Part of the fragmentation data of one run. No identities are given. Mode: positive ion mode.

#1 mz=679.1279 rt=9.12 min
picco 99.084: 85 / picco 115.079: 75 / picco 117.095: 96 / picco 133.090: 74 / picco 157.126: 59 / picco 175.135: 100 / picco 676.429: 76 / picco 676.758: 60 / picco 677.079: 53 / picco 677.424: 61

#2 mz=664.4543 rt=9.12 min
picco 99.085: 59 / picco 117.095: 100 / picco 133.089: 91 / picco 175.137: 74 / picco 389.246: 55 / picco 447.294: 48 / picco 563.373: 40 / picco 661.425: 68 / picco 661.751: 63 / picco 662.088: 46

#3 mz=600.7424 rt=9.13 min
picco 87.049: 63 / picco 115.080: 68 / picco 117.097: 100 / picco 157.128: 61 / picco 175.137: 86 / picco 331.212: 44 / picco 389.253: 61 / picco 447.296: 82 / picco 454.280: 39 / picco 505.335: 53

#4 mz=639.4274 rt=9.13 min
picco 87.048: 99 / picco 99.085: 50 / picco 115.080: 55 / picco 117.095: 100 / picco 133.090: 61 / picco 157.125: 54 / picco 175.137: 79 / picco 389.253: 56 / picco 447.293: 73 / picco 637.420: 65

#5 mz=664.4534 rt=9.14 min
picco 87.049: 51 / picco 99.085: 81 / picco 115.080: 54 / picco 117.094: 100 / picco 133.091: 64 / picco 157.127: 46 / picco 175.137: 75 / picco 177.117: 46 / picco 563.371: 50 / picco 609.418: 56

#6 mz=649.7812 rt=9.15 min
picco 87.049: 58 / picco 115.079: 65 / picco 117.095: 100 / picco 133.089: 45 / picco 175.137: 82 / picco 389.254: 39 / picco 447.290: 39 / picco 563.367: 39 / picco 646.740: 46 / picco 647.084: 41

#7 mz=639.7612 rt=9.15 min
picco 115.079: 41 / picco 117.096: 100 / picco 133.090: 65 / picco 157.127: 52 / picco 175.137: 59 / picco 177.118: 40 / picco 233.179: 52 / picco 389.253: 64 / picco 447.294: 41 / picco 637.428: 44

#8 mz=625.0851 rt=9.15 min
picco 117.096: 14 / picco 175.137: 5 / picco 355.070: 8 / picco 389.257: 5 / picco 447.293: 5 / picco 477.988: 5 / picco 540.010: 11 / picco 621.416: 4 / picco 622.030: 100 / picco 623.034: 16

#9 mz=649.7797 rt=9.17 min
picco 87.049: 43 / picco 99.085: 47 / picco 115.080: 53 / picco 117.095: 100 / picco 133.089: 50 / picco 175.136: 49 / picco 177.117: 41 / picco 447.299: 41 / picco 647.074: 51 / picco 647.417: 41

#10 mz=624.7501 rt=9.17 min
picco 87.050: 6 / picco 115.080: 5 / picco 117.095: 12 / picco 175.136: 10 / picco 389.253: 4 / picco 540.004: 10 / picco 558.016: 4 / picco 621.412: 5 / picco 622.030: 100 / picco 623.033: 17

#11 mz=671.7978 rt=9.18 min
picco 117.095: 66 / picco 157.126: 36 / picco 175.137: 43 / picco 447.296: 46 / picco 505.335: 30 / picco 649.765: 44 / picco 668.765: 98 / picco 669.096: 100 / picco 669.432: 69 / picco 669.763: 38

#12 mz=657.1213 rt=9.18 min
picco 117.095: 24 / picco 133.090: 15 / picco 175.136: 23 / picco 389.252: 17 / picco 447.295: 21 / picco 505.336: 15 / picco 654.088: 81 / picco 654.423: 100 / picco 654.756: 59 / picco 655.090: 24

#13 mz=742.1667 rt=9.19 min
picco 99.085: 39 / picco 117.096: 100 / picco 133.091: 51 / picco 157.126: 54 / picco 175.137: 60 / picco 233.179: 41 / picco 447.294: 52 / picco 682.787: 33 / picco 688.116: 41 / picco 688.444: 54

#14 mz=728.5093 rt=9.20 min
picco 115.079: 44 / picco 117.095: 100 / picco 157.126: 54 / picco 175.137: 67 / picco 233.179: 60 / picco 389.251: 59 / picco 447.293: 61 / picco 505.336: 62 / picco 563.378: 49 / picco 726.794: 58

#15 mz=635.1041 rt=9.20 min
picco 117.095: 69 / picco 133.090: 33 / picco 175.137: 46 / picco 393.210: 28 / picco 631.905: 55 / picco 632.061: 32 / picco 632.159: 100 / picco 632.409: 65 / picco 632.660: 66 / picco 632.740: 32

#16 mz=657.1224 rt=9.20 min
picco 117.095: 42 / picco 175.137: 29 / picco 389.252: 31 / picco 447.293: 30 / picco 505.337: 27 / picco 635.087: 26 / picco 654.086: 96 / picco 654.422: 100 / picco 654.759: 62 / picco 655.087: 27

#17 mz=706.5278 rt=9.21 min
picco 115.080: 25 / picco 117.095: 38 / picco 175.137: 40 / picco 184.077: 29 / picco 649.435: 34 / picco 649.758: 22 / picco 702.786: 32 / picco 703.122: 100 / picco 703.459: 99 / picco 703.791: 36

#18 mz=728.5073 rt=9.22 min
picco 108.090: 2 / picco 117.096: 4 / picco 133.089: 2 / picco 175.136: 4 / picco 389.251: 2 / picco 447.294: 3 / picco 505.336: 3 / picco 621.420: 2 / picco 726.795: 3 / picco 728.498: 100

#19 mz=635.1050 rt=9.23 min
picco 87.049: 32 / picco 117.096: 63 / picco 175.137: 55 / picco 389.254: 34 / picco 447.291: 47 / picco 505.338: 33 / picco 631.904: 53 / picco 632.161: 100 / picco 632.405: 75 / picco 632.657: 40

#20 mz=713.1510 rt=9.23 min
picco 117.096: 100 / picco 133.089: 77 / picco 175.137: 89 / picco 389.252: 68 / picco 447.293: 68 / picco 505.335: 50 / picco 563.379: 57 / picco 621.414: 58 / picco 653.434: 46 / picco 653.775: 48

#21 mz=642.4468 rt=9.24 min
picco 87.048: 30 / picco 117.095: 54 / picco 175.136: 58 / picco 389.252: 32 / picco 447.296: 50 / picco 505.336: 35 / picco 639.413: 92 / picco 639.753: 100 / picco 640.084: 73 / picco 640.417: 28

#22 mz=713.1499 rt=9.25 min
picco 117.095: 100 / picco 133.090: 55 / picco 157.126: 71 / picco 175.138: 72 / picco 389.253: 73 / picco 447.293: 91 / picco 653.775: 61 / picco 658.760: 63 / picco 659.092: 59 / picco 711.436: 51

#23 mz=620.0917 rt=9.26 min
picco 87.048: 45 / picco 99.084: 54 / picco 117.095: 100 / picco 133.089: 45 / picco 157.126: 50 / picco 175.137: 62 / picco 389.257: 58 / picco 447.301: 56 / picco 540.004: 68 / picco 581.353: 45

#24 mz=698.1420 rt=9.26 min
picco 99.085: 54 / picco 115.079: 57 / picco 117.095: 100 / picco 133.090: 79 / picco 175.136: 83 / picco 695.442: 53 / picco 695.776: 60 / picco 695.964: 76 / picco 696.223: 98 / picco 696.469: 70

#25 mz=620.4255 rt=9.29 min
picco 87.050: 42 / picco 99.085: 69 / picco 117.095: 100 / picco 133.091: 56 / picco 175.137: 86 / picco 389.253: 67 / picco 447.296: 63 / picco 477.986: 42 / picco 505.332: 46 / picco 540.004: 92

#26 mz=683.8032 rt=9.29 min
picco 87.049: 47 / picco 89.064: 41 / picco 103.044: 40 / picco 115.081: 52 / picco 117.095: 100 / picco 133.090: 54 / picco 175.136: 60 / picco 680.766: 52 / picco 681.098: 42 / picco 681.439: 59

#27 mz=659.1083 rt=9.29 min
picco 115.080: 50 / picco 117.095: 100 / picco 133.090: 37 / picco 157.127: 45 / picco 175.137: 74 / picco 282.279: 28 / picco 389.250: 43 / picco 447.294: 36 / picco 505.334: 29 / picco 639.425: 30

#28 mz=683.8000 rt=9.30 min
picco 87.049: 46 / picco 99.087: 34 / picco 115.078: 51 / picco 117.095: 100 / picco 133.089: 46 / picco 175.137: 53 / picco 177.115: 34 / picco 680.765: 42 / picco 681.098: 43 / picco 681.439: 40

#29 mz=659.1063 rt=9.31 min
picco 87.049: 39 / picco 89.064: 42 / picco 115.080: 59 / picco 117.095: 100 / picco 133.090: 70 / picco 175.138: 60 / picco 282.280: 39 / picco 389.253: 42 / picco 447.290: 52 / picco 657.421: 65

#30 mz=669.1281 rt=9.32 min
picco 87.049: 64 / picco 115.080: 55 / picco 117.095: 83 / picco 133.090: 90 / picco 157.127: 64 / picco 175.138: 68 / picco 233.178: 54 / picco 389.252: 53 / picco 666.091: 100 / picco 666.420: 92

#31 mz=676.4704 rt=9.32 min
picco 117.095: 16 / picco 133.090: 11 / picco 157.128: 9 / picco 175.137: 11 / picco 233.177: 7 / picco 673.435: 100 / picco 673.771: 95 / picco 674.105: 59 / picco 674.441: 35 / picco 674.773: 10

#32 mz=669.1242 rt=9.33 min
picco 87.048: 40 / picco 99.085: 43 / picco 117.095: 100 / picco 133.090: 46 / picco 157.126: 57 / picco 175.139: 66 / picco 389.251: 49 / picco 666.089: 62 / picco 666.425: 74 / picco 666.756: 43

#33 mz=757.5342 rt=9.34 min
picco 115.080: 38 / picco 117.095: 100 / picco 133.090: 42 / picco 175.136: 82 / picco 447.293: 46 / picco 505.334: 51 / picco 563.377: 45 / picco 698.128: 51 / picco 698.462: 85 / picco 698.795: 46

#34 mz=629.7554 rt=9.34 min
picco 87.049: 37 / picco 115.079: 50 / picco 117.095: 100 / picco 175.137: 74 / picco 233.180: 40 / picco 389.256: 36 / picco 447.295: 90 / picco 505.338: 59 / picco 563.375: 41 / picco 621.417: 46

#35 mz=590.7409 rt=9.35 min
picco 117.095: 68 / picco 175.138: 53 / picco 233.176: 38 / picco 352.252: 39 / picco 389.254: 68 / picco 447.297: 72 / picco 505.339: 47 / picco 587.880: 62 / picco 588.132: 100 / picco 588.383: 44

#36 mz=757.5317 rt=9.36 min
picco 117.095: 3 / picco 175.137: 2 / picco 389.251: 2 / picco 447.294: 2 / picco 505.336: 2 / picco 563.375: 2 / picco 698.129: 2 / picco 698.460: 3 / picco 698.795: 2 / picco 757.521: 100

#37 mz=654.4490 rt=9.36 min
picco 89.065: 55 / picco 99.085: 37 / picco 115.080: 67 / picco 117.095: 100 / picco 133.089: 75 / picco 157.127: 50 / picco 175.137: 57 / picco 389.250: 47 / picco 651.414: 47 / picco 651.745: 55

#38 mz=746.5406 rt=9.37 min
picco 117.096: 37 / picco 175.137: 24 / picco 389.253: 32 / picco 447.293: 37 / picco 505.335: 41 / picco 563.378: 27 / picco 621.420: 22 / picco 679.461: 24 / picco 737.506: 16 / picco 744.848: 100

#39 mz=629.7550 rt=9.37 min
picco 87.049: 35 / picco 115.080: 46 / picco 117.095: 100 / picco 157.123: 41 / picco 175.136: 54 / picco 233.178: 44 / picco 313.200: 37 / picco 389.251: 53 / picco 447.289: 56 / picco 505.331: 39

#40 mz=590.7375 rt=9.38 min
picco 87.049: 52 / picco 115.080: 54 / picco 117.096: 98 / picco 175.136: 69 / picco 233.178: 59 / picco 389.252: 99 / picco 505.330: 74 / picco 587.889: 89 / picco 588.135: 54 / picco 588.385: 100

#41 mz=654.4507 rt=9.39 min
picco 99.085: 48 / picco 115.080: 73 / picco 117.096: 100 / picco 133.090: 53 / picco 157.126: 46 / picco 175.137: 80 / picco 389.248: 67 / picco 447.291: 51 / picco 505.333: 55 / picco 651.410: 49

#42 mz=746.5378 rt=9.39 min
picco 117.095: 36 / picco 175.137: 29 / picco 389.253: 35 / picco 447.295: 44 / picco 505.335: 37 / picco 563.378: 28 / picco 621.421: 21 / picco 679.461: 22 / picco 737.502: 18 / picco 744.847: 100

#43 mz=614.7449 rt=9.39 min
picco 87.048: 53 / picco 108.091: 60 / picco 115.080: 59 / picco 117.095: 100 / picco 133.091: 57 / picco 157.127: 84 / picco 175.138: 86 / picco 389.255: 87 / picco 447.298: 85 / picco 563.374: 47

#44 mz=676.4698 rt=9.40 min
picco 117.095: 61 / picco 175.137: 43 / picco 389.251: 45 / picco 447.291: 41 / picco 505.337: 36 / picco 654.102: 44 / picco 654.436: 40 / picco 673.439: 100 / picco 673.770: 62 / picco 674.106: 68

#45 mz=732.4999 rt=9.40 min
picco 87.049: 33 / picco 108.090: 62 / picco 115.079: 39 / picco 117.095: 100 / picco 157.125: 49 / picco 175.136: 59 / picco 233.177: 36 / picco 678.115: 29 / picco 729.006: 32 / picco 729.487: 31

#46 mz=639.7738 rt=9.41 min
picco 87.049: 61 / picco 99.085: 49 / picco 115.080: 58 / picco 117.095: 74 / picco 175.136: 70 / picco 447.293: 49 / picco 523.310: 60 / picco 637.428: 100 / picco 637.682: 87 / picco 637.930: 87

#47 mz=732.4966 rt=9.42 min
picco 87.049: 41 / picco 89.065: 39 / picco 99.085: 66 / picco 115.079: 40 / picco 117.095: 100 / picco 157.125: 55 / picco 175.137: 84 / picco 233.177: 46 / picco 678.438: 42 / picco 729.489: 49

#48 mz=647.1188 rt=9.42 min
picco 117.095: 44 / picco 175.136: 33 / picco 331.207: 22 / picco 389.250: 33 / picco 447.290: 50 / picco 505.332: 26 / picco 644.085: 84 / picco 644.419: 100 / picco 644.755: 78 / picco 645.083: 37

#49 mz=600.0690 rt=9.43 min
picco 87.048: 88 / picco 99.085: 62 / picco 108.089: 49 / picco 117.095: 100 / picco 157.128: 70 / picco 233.183: 51 / picco 313.200: 64 / picco 389.256: 60 / picco 447.296: 99 / picco 505.333: 48

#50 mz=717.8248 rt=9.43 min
picco 115.079: 36 / picco 117.095: 100 / picco 133.090: 63 / picco 157.126: 62 / picco 175.137: 43 / picco 177.118: 36 / picco 663.431: 54 / picco 663.771: 53 / picco 714.787: 73 / picco 715.128: 49

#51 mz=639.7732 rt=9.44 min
picco 117.095: 100 / picco 133.089: 51 / picco 175.137: 74 / picco 233.178: 45 / picco 389.254: 56 / picco 447.294: 63 / picco 505.334: 51 / picco 637.429: 73 / picco 637.683: 84 / picco 637.931: 57

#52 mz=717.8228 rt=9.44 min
picco 89.064: 53 / picco 99.085: 77 / picco 115.080: 80 / picco 117.096: 97 / picco 133.091: 82 / picco 157.127: 54 / picco 175.137: 100 / picco 663.438: 63 / picco 663.764: 80 / picco 715.125: 69

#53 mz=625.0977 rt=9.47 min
picco 87.049: 10 / picco 115.080: 7 / picco 117.095: 16 / picco 175.136: 7 / picco 389.252: 10 / picco 447.294: 9 / picco 505.332: 7 / picco 540.007: 9 / picco 622.029: 100 / picco 623.031: 20

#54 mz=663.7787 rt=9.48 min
picco 115.079: 47 / picco 117.095: 100 / picco 157.125: 49 / picco 175.136: 59 / picco 389.252: 39 / picco 447.292: 67 / picco 505.335: 46 / picco 639.425: 54 / picco 639.759: 46 / picco 661.443: 77

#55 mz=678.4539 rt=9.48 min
picco 87.050: 50 / picco 117.095: 100 / picco 133.090: 58 / picco 175.136: 61 / picco 233.176: 49 / picco 447.291: 56 / picco 505.333: 59 / picco 624.749: 87 / picco 625.085: 83 / picco 625.420: 51

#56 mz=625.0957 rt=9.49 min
picco 115.080: 9 / picco 117.095: 13 / picco 175.137: 9 / picco 233.178: 7 / picco 389.253: 10 / picco 447.293: 13 / picco 505.335: 8 / picco 540.001: 10 / picco 622.028: 100 / picco 623.033: 17

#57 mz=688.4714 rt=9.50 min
picco 87.050: 48 / picco 115.080: 52 / picco 117.095: 76 / picco 133.089: 50 / picco 175.136: 57 / picco 233.179: 64 / picco 684.963: 89 / picco 685.216: 75 / picco 685.466: 100 / picco 685.717: 69

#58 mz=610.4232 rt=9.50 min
picco 117.095: 100 / picco 133.088: 51 / picco 157.125: 50 / picco 175.136: 78 / picco 331.214: 50 / picco 389.250: 97 / picco 435.258: 61 / picco 447.294: 82 / picco 505.337: 55 / picco 551.341: 51

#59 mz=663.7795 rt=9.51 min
picco 89.065: 52 / picco 99.086: 54 / picco 115.080: 52 / picco 117.095: 94 / picco 175.135: 60 / picco 389.252: 53 / picco 447.293: 68 / picco 660.924: 59 / picco 661.181: 75 / picco 661.428: 100

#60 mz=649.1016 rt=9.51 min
picco 99.084: 46 / picco 117.096: 100 / picco 175.137: 72 / picco 389.250: 47 / picco 447.292: 85 / picco 505.333: 74 / picco 563.382: 61 / picco 621.418: 51 / picco 625.087: 61 / picco 629.760: 50

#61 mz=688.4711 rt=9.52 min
picco 87.048: 48 / picco 99.086: 51 / picco 117.095: 100 / picco 133.090: 74 / picco 175.137: 66 / picco 233.178: 46 / picco 684.970: 63 / picco 685.216: 96 / picco 685.462: 86 / picco 685.717: 59

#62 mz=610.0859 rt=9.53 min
picco 87.049: 45 / picco 99.085: 41 / picco 115.079: 45 / picco 117.096: 100 / picco 157.125: 50 / picco 175.137: 53 / picco 389.253: 91 / picco 447.296: 87 / picco 505.336: 78 / picco 563.378: 68

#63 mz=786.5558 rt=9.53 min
picco 117.095: 100 / picco 157.126: 48 / picco 175.137: 83 / picco 389.252: 80 / picco 447.293: 88 / picco 505.337: 73 / picco 563.380: 66 / picco 621.422: 72 / picco 732.150: 66 / picco 732.487: 57

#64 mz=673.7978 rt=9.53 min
picco 87.048: 29 / picco 89.064: 24 / picco 99.085: 27 / picco 108.090: 21 / picco 117.095: 45 / picco 133.090: 26 / picco 157.126: 27 / picco 175.136: 48 / picco 671.934: 71 / picco 672.185: 100

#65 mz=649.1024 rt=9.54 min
picco 87.050: 93 / picco 99.085: 57 / picco 117.095: 100 / picco 133.089: 66 / picco 175.138: 75 / picco 233.179: 44 / picco 389.252: 66 / picco 447.292: 77 / picco 563.374: 51 / picco 621.421: 45

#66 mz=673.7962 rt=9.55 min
picco 87.049: 47 / picco 99.085: 41 / picco 115.081: 61 / picco 117.095: 100 / picco 133.091: 41 / picco 175.137: 49 / picco 233.177: 48 / picco 447.293: 46 / picco 671.935: 68 / picco 672.186: 95

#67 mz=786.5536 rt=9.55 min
picco 117.095: 2 / picco 175.136: 1 / picco 389.253: 1 / picco 447.296: 2 / picco 505.337: 2 / picco 621.419: 1 / picco 679.458: 1 / picco 737.501: 1 / picco 766.512: 1 / picco 786.542: 100

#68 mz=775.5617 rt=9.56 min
picco 117.096: 97 / picco 175.137: 93 / picco 233.178: 54 / picco 389.253: 87 / picco 447.294: 100 / picco 505.336: 99 / picco 563.377: 78 / picco 621.419: 79 / picco 679.461: 65 / picco 737.503: 55

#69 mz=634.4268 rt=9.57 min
picco 87.051: 42 / picco 99.085: 49 / picco 117.096: 100 / picco 133.089: 40 / picco 157.126: 55 / picco 175.135: 45 / picco 389.255: 71 / picco 447.296: 70 / picco 505.337: 50 / picco 610.402: 48

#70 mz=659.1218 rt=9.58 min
picco 87.049: 54 / picco 99.085: 48 / picco 108.090: 48 / picco 117.095: 100 / picco 133.089: 40 / picco 157.127: 47 / picco 175.138: 59 / picco 389.253: 50 / picco 447.293: 47 / picco 563.376: 42

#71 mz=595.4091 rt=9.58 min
picco 99.085: 75 / picco 117.095: 88 / picco 175.137: 76 / picco 313.200: 57 / picco 331.209: 38 / picco 389.252: 100 / picco 391.232: 48 / picco 447.294: 87 / picco 505.337: 70 / picco 563.379: 43

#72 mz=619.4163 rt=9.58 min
picco 117.095: 100 / picco 133.090: 41 / picco 175.138: 52 / picco 389.253: 60 / picco 447.292: 40 / picco 477.993: 37 / picco 505.336: 39 / picco 540.004: 72 / picco 563.373: 40 / picco 617.411: 39

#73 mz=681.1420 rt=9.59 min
picco 117.094: 72 / picco 175.136: 68 / picco 389.254: 56 / picco 447.293: 63 / picco 505.333: 52 / picco 678.105: 100 / picco 678.440: 92 / picco 678.775: 63 / picco 679.117: 54 / picco 679.456: 53

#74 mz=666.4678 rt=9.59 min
picco 117.095: 54 / picco 175.138: 35 / picco 349.185: 28 / picco 389.249: 50 / picco 447.292: 48 / picco 505.332: 33 / picco 663.434: 100 / picco 663.767: 77 / picco 664.098: 47 / picco 664.436: 29

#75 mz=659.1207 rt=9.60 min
picco 87.050: 56 / picco 99.085: 48 / picco 108.091: 48 / picco 117.094: 100 / picco 175.137: 99 / picco 389.252: 47 / picco 447.294: 57 / picco 505.335: 50 / picco 563.378: 46 / picco 639.396: 56

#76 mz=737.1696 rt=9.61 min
picco 87.050: 58 / picco 99.085: 52 / picco 108.090: 48 / picco 117.094: 100 / picco 133.090: 73 / picco 157.126: 54 / picco 175.137: 54 / picco 682.782: 85 / picco 683.119: 69 / picco 683.434: 56

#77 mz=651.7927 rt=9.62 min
picco 117.096: 55 / picco 648.438: 49 / picco 648.688: 61 / picco 648.756: 94 / picco 648.938: 49 / picco 649.091: 93 / picco 649.192: 40 / picco 649.424: 75 / picco 649.920: 59 / picco 650.176: 100

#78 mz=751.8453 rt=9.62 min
picco 99.085: 48 / picco 115.080: 42 / picco 117.095: 100 / picco 157.127: 42 / picco 175.137: 73 / picco 447.294: 43 / picco 505.334: 42 / picco 563.379: 43 / picco 679.462: 42 / picco 697.453: 43

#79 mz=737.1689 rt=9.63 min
picco 99.085: 34 / picco 115.080: 42 / picco 117.095: 100 / picco 133.091: 64 / picco 157.126: 45 / picco 175.136: 53 / picco 447.289: 37 / picco 682.781: 40 / picco 683.114: 59 / picco 683.443: 34

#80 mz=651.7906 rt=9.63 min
picco 117.096: 70 / picco 389.253: 50 / picco 447.293: 54 / picco 648.687: 72 / picco 648.759: 82 / picco 648.937: 52 / picco 649.090: 75 / picco 649.426: 100 / picco 649.922: 56 / picco 650.175: 69

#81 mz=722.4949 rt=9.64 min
picco 99.084: 72 / picco 115.079: 63 / picco 117.095: 100 / picco 133.090: 87 / picco 157.125: 56 / picco 175.136: 73 / picco 233.178: 58 / picco 668.110: 90 / picco 668.443: 83 / picco 719.471: 47

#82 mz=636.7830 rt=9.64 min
picco 117.095: 63 / picco 133.091: 31 / picco 175.137: 40 / picco 377.216: 22 / picco 389.253: 29 / picco 447.293: 44 / picco 634.082: 84 / picco 634.415: 100 / picco 634.752: 53 / picco 635.086: 33

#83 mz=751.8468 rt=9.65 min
picco 108.090: 71 / picco 115.081: 49 / picco 117.096: 100 / picco 137.111: 44 / picco 175.136: 98 / picco 447.296: 50 / picco 505.336: 66 / picco 621.422: 52 / picco 679.460: 46 / picco 737.501: 49

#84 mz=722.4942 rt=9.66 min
picco 87.048: 52 / picco 99.085: 39 / picco 115.080: 44 / picco 117.096: 100 / picco 133.090: 59 / picco 157.126: 58 / picco 175.137: 66 / picco 668.103: 78 / picco 668.436: 51 / picco 719.467: 53

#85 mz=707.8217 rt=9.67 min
picco 87.049: 44 / picco 115.080: 57 / picco 117.096: 100 / picco 133.088: 68 / picco 157.126: 64 / picco 175.136: 56 / picco 233.179: 42 / picco 653.426: 49 / picco 704.781: 51 / picco 705.115: 45

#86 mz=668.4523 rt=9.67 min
picco 115.079: 59 / picco 117.095: 100 / picco 175.136: 55 / picco 313.204: 63 / picco 389.250: 74 / picco 447.294: 87 / picco 505.333: 89 / picco 563.372: 64 / picco 644.095: 56 / picco 644.430: 52

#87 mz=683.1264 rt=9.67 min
picco 115.080: 52 / picco 117.094: 76 / picco 133.091: 49 / picco 175.135: 61 / picco 389.250: 35 / picco 629.424: 78 / picco 629.757: 100 / picco 630.093: 42 / picco 658.777: 34 / picco 659.107: 51

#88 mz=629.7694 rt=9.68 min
picco 87.049: 34 / picco 117.095: 51 / picco 157.126: 28 / picco 175.137: 33 / picco 389.253: 28 / picco 447.293: 46 / picco 505.333: 30 / picco 626.677: 42 / picco 627.911: 67 / picco 628.158: 100

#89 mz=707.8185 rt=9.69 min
picco 87.049: 57 / picco 115.080: 62 / picco 117.095: 100 / picco 133.090: 86 / picco 157.127: 59 / picco 175.137: 84 / picco 233.178: 54 / picco 447.292: 52 / picco 653.426: 79 / picco 653.762: 67

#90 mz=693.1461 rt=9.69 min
picco 87.049: 40 / picco 99.084: 49 / picco 115.080: 37 / picco 117.095: 100 / picco 157.126: 72 / picco 175.136: 93 / picco 389.253: 53 / picco 639.422: 35 / picco 690.115: 53 / picco 690.459: 47

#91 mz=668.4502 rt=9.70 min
picco 108.090: 54 / picco 117.095: 100 / picco 175.136: 89 / picco 389.251: 43 / picco 447.290: 67 / picco 505.330: 59 / picco 563.376: 45 / picco 644.097: 56 / picco 644.431: 79 / picco 664.933: 54

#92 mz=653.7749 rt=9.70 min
picco 87.048: 50 / picco 117.096: 86 / picco 175.136: 72 / picco 313.200: 48 / picco 389.252: 98 / picco 425.264: 51 / picco 447.293: 100 / picco 505.335: 72 / picco 629.756: 58 / picco 650.424: 61

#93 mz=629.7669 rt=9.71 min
picco 117.095: 80 / picco 175.137: 58 / picco 389.254: 69 / picco 447.293: 90 / picco 505.337: 63 / picco 563.377: 52 / picco 626.672: 91 / picco 626.926: 57 / picco 627.908: 75 / picco 628.161: 100

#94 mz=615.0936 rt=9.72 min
picco 108.090: 79 / picco 115.080: 63 / picco 117.095: 100 / picco 157.127: 73 / picco 175.135: 72 / picco 233.178: 64 / picco 389.251: 78 / picco 447.294: 100 / picco 505.339: 88 / picco 563.375: 77

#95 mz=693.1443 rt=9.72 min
picco 99.085: 38 / picco 108.089: 49 / picco 115.079: 62 / picco 117.095: 100 / picco 133.090: 49 / picco 157.126: 45 / picco 175.137: 71 / picco 419.258: 38 / picco 447.294: 46 / picco 691.470: 54

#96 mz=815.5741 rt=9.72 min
picco 117.095: 2 / picco 175.137: 2 / picco 447.293: 2 / picco 764.194: 2 / picco 764.530: 2 / picco 812.891: 2 / picco 813.227: 3 / picco 813.563: 3 / picco 813.890: 2 / picco 815.562: 100

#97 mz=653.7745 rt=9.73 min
picco 115.079: 48 / picco 117.095: 100 / picco 175.137: 78 / picco 233.178: 50 / picco 389.254: 80 / picco 447.294: 62 / picco 505.329: 56 / picco 563.381: 54 / picco 621.415: 54 / picco 629.419: 54

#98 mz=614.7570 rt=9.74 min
picco 87.048: 71 / picco 108.090: 51 / picco 117.095: 89 / picco 157.126: 52 / picco 175.137: 66 / picco 331.213: 54 / picco 389.253: 87 / picco 447.293: 100 / picco 505.334: 76 / picco 563.378: 63

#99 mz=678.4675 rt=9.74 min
picco 87.050: 27 / picco 115.079: 23 / picco 117.095: 37 / picco 157.127: 20 / picco 175.136: 33 / picco 675.439: 65 / picco 675.691: 100 / picco 675.941: 85 / picco 676.194: 46 / picco 676.445: 23

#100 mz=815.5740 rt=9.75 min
picco 117.095: 2 / picco 175.137: 2 / picco 447.296: 2 / picco 563.377: 2 / picco 764.194: 2 / picco 764.527: 2 / picco 812.893: 3 / picco 813.227: 4 / picco 813.562: 3 / picco 815.563: 100

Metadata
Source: Mus musculus
Acquired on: impact
Treatment: uninfected control
Time: day 21 post-infection
Health: healthy
Extract: 50% methanol
Latitude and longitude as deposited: 32.84 N, 117.26 W
Material: feces
Method: LC-MS C18 positive ESI, maXis Impact
Infection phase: post
Keywords: Chagas, fecal, Trypanosoma cruzi
